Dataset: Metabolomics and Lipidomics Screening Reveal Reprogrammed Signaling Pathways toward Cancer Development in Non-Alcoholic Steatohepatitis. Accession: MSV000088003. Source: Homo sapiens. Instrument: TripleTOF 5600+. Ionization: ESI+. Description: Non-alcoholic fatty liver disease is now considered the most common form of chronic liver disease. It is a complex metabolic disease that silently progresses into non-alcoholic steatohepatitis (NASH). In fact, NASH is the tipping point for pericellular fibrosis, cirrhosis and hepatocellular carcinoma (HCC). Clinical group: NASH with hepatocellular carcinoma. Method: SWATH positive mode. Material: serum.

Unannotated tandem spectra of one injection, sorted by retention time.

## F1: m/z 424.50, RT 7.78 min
Peak m/z|RelativeIntensity
86.0604|38
89.0597|190
133.0858|297
177.1106|155
221.1386|62
265.1604|35
327.2006|41
371.2281|40
401.2511|31
409.1833|73
415.1281|34
415.2555|999
415.7515|34
416.2578|255
417.2570|66
419.7569|63

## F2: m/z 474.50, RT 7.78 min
Peak m/z|RelativeIntensity
86.0584|32
89.0580|103
133.0846|178
177.1116|93
221.1339|41
341.0144|69
429.0857|55
445.1169|69
446.1161|35
451.2084|40
453.2069|999
454.2115|401
455.2424|295
456.2459|101
459.2776|550
460.2827|194
461.2780|55
462.2851|42
467.1895|70
467.2389|37
469.2004|32
472.2728|98

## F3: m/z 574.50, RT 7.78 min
Peak m/z|RelativeIntensity
543.3010|267
550.2967|189
550.7691|225
551.2149|220
553.2260|180
557.2604|508
557.3298|194
558.2534|380
559.7778|384
560.3144|999
560.8033|238
561.3295|351
562.3130|188
564.3416|201
565.2752|377
566.3121|269
567.3283|183
568.7867|220
569.2686|279
570.3574|245
571.2787|390
572.3361|227

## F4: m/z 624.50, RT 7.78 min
Peak m/z|RelativeIntensity
120.0802|194
175.1189|126
284.0890|177
302.0996|150
403.1614|188
431.1583|200
445.2529|563
446.2545|135
544.2410|197
562.2484|130
574.2949|681
575.3009|273
603.7914|999
604.2942|945
604.7964|565
605.3000|256
610.3311|137
614.7832|858
615.2838|591
615.7880|226
616.2872|132
622.7720|460

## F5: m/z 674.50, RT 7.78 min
Peak m/z|RelativeIntensity
274.1027|127
428.1411|154
445.2486|406
446.1509|197
446.2530|101
574.2891|425
575.2101|100
575.2923|125
593.2161|157
645.3278|999
646.3320|355
647.3339|104
649.3578|93
651.2788|301
651.7800|190
652.2776|116
652.7513|106
654.2883|124
662.2711|118
666.3699|148
666.8105|128
667.3931|89

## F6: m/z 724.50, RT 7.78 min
Peak m/z|RelativeIntensity
685.4297|675
686.4279|354
697.4261|289
701.3013|235
703.2905|206
705.4117|230
705.7839|900
706.2866|721
706.7864|369
707.4073|999
708.4104|418
709.4154|338
710.4218|260
711.4306|214
713.4106|199
713.7755|411
714.2712|304
714.4105|185
715.2721|227
716.7681|276
717.2881|365
721.3936|391

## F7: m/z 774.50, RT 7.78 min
Peak m/z|RelativeIntensity
445.2516|112
460.1655|45
574.2928|90
575.2978|36
632.2186|36
645.3318|212
646.3342|76
675.8207|49
758.4171|154
759.4169|72
759.8440|52
760.3461|49
765.3800|35
768.8525|655
769.3524|999
769.8561|958
770.3580|252
770.8519|45

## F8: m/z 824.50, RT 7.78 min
Peak m/z|RelativeIntensity
796.4928|290
801.8274|570
803.3149|372
804.4437|267
806.8077|999
807.3082|864
807.8123|568
808.3169|363
808.5004|878
809.5001|484
809.8094|647
810.3082|601
810.4826|268
810.8093|293
811.3180|305
817.8005|587
818.2969|394
818.4778|500
818.7982|253
819.4751|299
820.8021|386
822.3510|366

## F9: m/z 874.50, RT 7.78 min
Peak m/z|RelativeIntensity
675.8231|156
768.8601|171
769.8751|159
838.5039|435
839.5101|291
850.4734|240
850.7987|183
852.5361|180
854.2740|163
854.4953|282
855.5070|261
856.5270|152
859.9847|180
860.4885|999
861.4864|493
862.4998|473
864.4614|562
865.4733|438
866.4642|449
868.5005|194
869.3466|144
874.4965|232

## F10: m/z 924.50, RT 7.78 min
Peak m/z|RelativeIntensity
769.3503|696
779.8329|401
780.3363|343
902.5001|497
904.4860|421
905.4800|677
905.5500|678
906.4822|884
906.9642|345
907.4724|743
908.4771|999
909.0067|381
909.4817|771
910.4831|693
911.4073|460
917.5303|373
918.4594|373
919.4859|410
919.5550|373
920.5871|425
921.5693|413
922.4926|360

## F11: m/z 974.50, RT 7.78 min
Peak m/z|RelativeIntensity
949.5948|67
950.5716|159
951.5701|115
953.5100|142
953.8503|147
954.1884|105
954.5159|84
954.8422|91
959.5450|262
960.5546|188
961.1871|103
961.5254|234
962.5403|132
964.4355|88
965.5577|96
966.5511|152
967.5417|80
968.1885|92
968.5079|90
968.8445|78
971.5573|999
972.5671|581

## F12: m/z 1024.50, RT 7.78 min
Peak m/z|RelativeIntensity
1003.5311|96
1004.5408|76
1005.5362|92
1006.5690|32
1019.5543|36
1020.5145|999
1021.5170|606
1022.5155|208
